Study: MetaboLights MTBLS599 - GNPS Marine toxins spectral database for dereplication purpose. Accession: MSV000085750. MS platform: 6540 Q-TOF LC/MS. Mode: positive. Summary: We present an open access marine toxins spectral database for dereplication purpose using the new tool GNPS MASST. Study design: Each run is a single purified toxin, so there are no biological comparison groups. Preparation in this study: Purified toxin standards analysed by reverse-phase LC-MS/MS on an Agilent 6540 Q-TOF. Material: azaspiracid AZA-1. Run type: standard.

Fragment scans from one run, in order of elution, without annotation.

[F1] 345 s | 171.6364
MZ 95.0751 y 30
MZ 91.0442 y 42
MZ 89.0503 y 100
MZ 85.0924 y 26
MZ 81.0611 y 32
MZ 77.0305 y 31
MZ 73.0211 y 29
MZ 71.0781 y 79
MZ 67.0469 y 43
MZ 62.9222 y 31

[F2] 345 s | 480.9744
MZ 133.0848 y 28
MZ 95.0845 y 36
MZ 91.0534 y 37
MZ 89.0586 y 100
MZ 87.0430 y 33
MZ 77.0376 y 31
MZ 71.0847 y 60
MZ 69.0692 y 34
MZ 67.0537 y 37
MZ 62.9281 y 35

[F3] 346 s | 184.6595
MZ 133.0857 y 28
MZ 91.0536 y 24
MZ 89.0588 y 100
MZ 87.0433 y 27
MZ 77.0381 y 29
MZ 71.0850 y 47
MZ 70.0648 y 26
MZ 69.0691 y 31
MZ 67.0534 y 33
MZ 62.9282 y 33

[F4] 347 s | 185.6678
MZ 133.0851 y 22
MZ 95.0847 y 18
MZ 91.0537 y 19
MZ 89.0590 y 100
MZ 87.0434 y 19
MZ 71.0850 y 33
MZ 70.0646 y 20
MZ 69.0695 y 26
MZ 67.0534 y 24
MZ 62.9284 y 26

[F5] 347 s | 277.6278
MZ 133.0720 y 21
MZ 95.0754 y 18
MZ 91.0443 y 19
MZ 89.0505 y 100
MZ 87.0344 y 18
MZ 81.0613 y 17
MZ 71.0785 y 25
MZ 70.0580 y 18
MZ 67.0472 y 22
MZ 62.9223 y 28

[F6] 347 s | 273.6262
MZ 133.0848 y 33
MZ 91.0532 y 23
MZ 89.0589 y 100
MZ 81.0683 y 18
MZ 77.0383 y 21
MZ 73.0281 y 18
MZ 71.0846 y 30
MZ 69.0688 y 20
MZ 67.0532 y 21
MZ 62.9283 y 23

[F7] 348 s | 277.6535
MZ 133.0855 y 20
MZ 95.0845 y 12
MZ 91.0535 y 14
MZ 89.0591 y 100
MZ 87.0432 y 14
MZ 71.0850 y 23
MZ 70.0651 y 13
MZ 69.0692 y 12
MZ 67.0538 y 16
MZ 62.9283 y 13

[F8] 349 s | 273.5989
MZ 133.0720 y 27
MZ 89.0503 y 100
MZ 87.0343 y 14
MZ 81.0610 y 13
MZ 77.0306 y 13
MZ 71.0778 y 15
MZ 70.0580 y 15
MZ 67.0469 y 13
MZ 62.9221 y 18
MZ 60.0747 y 23

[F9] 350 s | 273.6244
MZ 133.0846 y 20
MZ 89.0589 y 100
MZ 87.0433 y 17
MZ 77.0375 y 13
MZ 71.0847 y 15
MZ 70.0640 y 12
MZ 69.0690 y 15
MZ 67.0533 y 13
MZ 62.9282 y 14
MZ 60.0802 y 17

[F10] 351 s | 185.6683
MZ 133.0848 y 17
MZ 91.0535 y 11
MZ 89.0590 y 100
MZ 87.0434 y 12
MZ 77.0378 y 16
MZ 71.0847 y 15
MZ 69.0692 y 14
MZ 67.0535 y 13
MZ 62.9282 y 12
MZ 60.0801 y 23

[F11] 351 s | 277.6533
MZ 133.0845 y 18
MZ 89.0591 y 100
MZ 87.0432 y 12
MZ 77.0374 y 11
MZ 71.0847 y 15
MZ 70.0646 y 10
MZ 69.0693 y 12
MZ 67.0534 y 14
MZ 62.9283 y 11
MZ 60.0803 y 16

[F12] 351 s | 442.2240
MZ 133.0719 y 16
MZ 91.0445 y 9
MZ 89.0501 y 100
MZ 87.0345 y 12
MZ 81.0608 y 8
MZ 77.0300 y 9
MZ 71.0778 y 13
MZ 69.0625 y 12
MZ 67.0470 y 13
MZ 60.0744 y 15

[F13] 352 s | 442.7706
MZ 133.0851 y 19
MZ 89.0590 y 100
MZ 87.0437 y 10
MZ 77.0383 y 10
MZ 71.0851 y 15
MZ 70.0649 y 10
MZ 69.0691 y 14
MZ 67.0533 y 14
MZ 62.9285 y 13
MZ 60.0802 y 14

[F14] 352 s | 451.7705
MZ 133.0847 y 16
MZ 91.0534 y 8
MZ 89.0591 y 100
MZ 87.0436 y 12
MZ 77.0382 y 9
MZ 71.0847 y 15
MZ 70.0647 y 8
MZ 69.0689 y 13
MZ 67.0536 y 11
MZ 62.9282 y 10

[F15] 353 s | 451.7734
MZ 133.0852 y 16
MZ 91.0531 y 9
MZ 89.0591 y 100
MZ 87.0434 y 12
MZ 83.0850 y 9
MZ 73.0276 y 10
MZ 71.0848 y 18
MZ 69.0690 y 16
MZ 67.0537 y 13
MZ 62.9285 y 10

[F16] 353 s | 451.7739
MZ 133.0849 y 11
MZ 95.0850 y 10
MZ 89.0591 y 100
MZ 81.0695 y 9
MZ 73.0282 y 9
MZ 71.0847 y 16
MZ 70.0651 y 10
MZ 69.0691 y 12
MZ 67.0537 y 13
MZ 62.9280 y 11

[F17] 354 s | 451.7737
MZ 133.0852 y 15
MZ 89.0590 y 100
MZ 81.0685 y 14
MZ 77.0377 y 14
MZ 73.0284 y 11
MZ 71.0851 y 25
MZ 70.0648 y 11
MZ 69.0689 y 16
MZ 67.0534 y 15
MZ 62.9286 y 12

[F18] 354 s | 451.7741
MZ 133.0848 y 14
MZ 89.0589 y 100
MZ 81.0688 y 15
MZ 77.0379 y 13
MZ 73.0277 y 13
MZ 71.0847 y 22
MZ 70.0650 y 13
MZ 69.0691 y 15
MZ 67.0536 y 14
MZ 62.9282 y 14

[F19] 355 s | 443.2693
MZ 133.0851 y 18
MZ 95.0848 y 15
MZ 89.0589 y 100
MZ 81.0688 y 16
MZ 77.0381 y 13
MZ 73.0276 y 15
MZ 71.0850 y 29
MZ 69.0690 y 22
MZ 67.0538 y 17
MZ 62.9281 y 15

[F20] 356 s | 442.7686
MZ 133.0848 y 19
MZ 95.0850 y 16
MZ 89.0589 y 100
MZ 87.0433 y 16
MZ 81.0690 y 23
MZ 73.0279 y 17
MZ 71.0847 y 32
MZ 69.0693 y 29
MZ 67.0535 y 21
MZ 62.9282 y 19

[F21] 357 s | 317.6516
MZ 133.0848 y 22
MZ 95.0849 y 22
MZ 89.0590 y 100
MZ 87.0430 y 16
MZ 81.0695 y 17
MZ 77.0383 y 18
MZ 71.0849 y 34
MZ 69.0691 y 22
MZ 67.0538 y 25
MZ 62.9284 y 20

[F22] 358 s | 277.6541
MZ 133.0852 y 18
MZ 89.0590 y 100
MZ 87.0434 y 19
MZ 85.1000 y 16
MZ 81.0693 y 17
MZ 71.0849 y 30
MZ 70.0650 y 17
MZ 69.0695 y 26
MZ 67.0536 y 21
MZ 62.9285 y 17

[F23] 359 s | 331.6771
MZ 133.0852 y 15
MZ 95.0848 y 18
MZ 91.0536 y 18
MZ 89.0591 y 100
MZ 87.0428 y 14
MZ 77.0376 y 17
MZ 71.0847 y 35
MZ 69.0693 y 23
MZ 67.0532 y 23
MZ 62.9286 y 23

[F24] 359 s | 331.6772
MZ 133.0846 y 18
MZ 95.0847 y 16
MZ 89.0591 y 100
MZ 87.0428 y 18
MZ 77.0377 y 17
MZ 73.0278 y 19
MZ 71.0850 y 32
MZ 69.0694 y 21
MZ 67.0535 y 22
MZ 62.9281 y 21

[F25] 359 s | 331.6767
MZ 133.0851 y 18
MZ 91.0534 y 17
MZ 89.0589 y 100
MZ 81.0689 y 17
MZ 77.0384 y 19
MZ 71.0845 y 38
MZ 70.0647 y 19
MZ 69.0692 y 20
MZ 67.0536 y 21
MZ 62.9282 y 24

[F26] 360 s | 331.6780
MZ 133.0844 y 19
MZ 89.0590 y 100
MZ 85.1004 y 15
MZ 81.0695 y 18
MZ 77.0378 y 16
MZ 71.0849 y 29
MZ 70.0647 y 14
MZ 69.0694 y 18
MZ 67.0536 y 17
MZ 62.9285 y 18

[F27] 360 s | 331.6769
MZ 133.0847 y 19
MZ 91.0533 y 17
MZ 89.0592 y 100
MZ 87.0432 y 15
MZ 85.1003 y 16
MZ 81.0688 y 17
MZ 71.0848 y 35
MZ 69.0694 y 21
MZ 67.0537 y 19
MZ 62.9283 y 18

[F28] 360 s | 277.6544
MZ 133.0845 y 17
MZ 95.0843 y 16
MZ 89.0590 y 100
MZ 81.0688 y 18
MZ 77.0373 y 18
MZ 71.0853 y 40
MZ 70.0651 y 18
MZ 69.0691 y 16
MZ 67.0535 y 20
MZ 62.9284 y 19

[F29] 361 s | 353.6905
MZ 133.0849 y 21
MZ 95.0849 y 13
MZ 89.0591 y 100
MZ 85.1000 y 16
MZ 81.0694 y 17
MZ 71.0847 y 36
MZ 70.0649 y 14
MZ 69.0693 y 22
MZ 67.0535 y 18
MZ 62.9284 y 20

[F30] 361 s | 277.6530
MZ 133.0853 y 17
MZ 91.0532 y 16
MZ 89.0590 y 100
MZ 87.0436 y 16
MZ 85.1004 y 16
MZ 77.0377 y 15
MZ 71.0849 y 35
MZ 70.0645 y 17
MZ 69.0691 y 21
MZ 62.9283 y 20
